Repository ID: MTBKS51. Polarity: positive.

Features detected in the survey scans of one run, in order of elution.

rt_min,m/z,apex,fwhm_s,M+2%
17.95,488.714,3.0e1,6,-
17.96,408.780,1.3e2,15,-
17.96,256.888,5.5e1,3,-
17.96,373.783,3.9e1,9,-
17.98,262.860,4.5e1,12,-
17.98,371.787,4.1e1,5,-
17.98,131.970,3.7e1,21,-
17.98,180.989,3.5e1,9,-
17.99,247.939,6.3e1,8,-
17.99,263.863,6.1e1,8,-
17.99,509.712,4.2e1,12,-
17.99,136.461,2.8e1,6,-
17.99,184.981,6.3e1,13,-
17.99,152.952,4.3e1,6,-
17.99,301.892,3.5e1,3,-
17.99,223.987,3.2e1,5,-
17.99,361.792,3.0e1,2,-
18.00,142.961,1.4e2,22,-
18.00,100.508,3.7e1,15,-
18.00,109.960,3.3e1,6,-
18.00,192.976,3.2e1,7,-
18.01,114.966,1.3e2,20,-
18.01,256.866,9.6e1,3,-
18.01,318.787,6.0e1,10,-
18.01,305.887,4.7e1,5,-
18.01,244.867,4.4e1,18,-
18.02,155.989,4.9e1,5,-
18.03,480.708,6.3e1,7,-
18.03,509.712,4.2e1,12,-
18.04,285.888,5.5e1,5,-
18.05,139.964,1.4e2,16,-
18.05,363.784,1.3e2,17,-
18.05,263.860,4.9e1,10,-
18.05,289.884,3.2e1,5,-
18.05,481.723,3.1e1,5,-
18.06,143.961,7.4e1,19,-
18.06,156.971,6.9e1,2,-
18.06,129.958,3.0e1,3,-
18.07,115.967,6.5e1,19,-
18.08,102.012,4.6e1,5,-
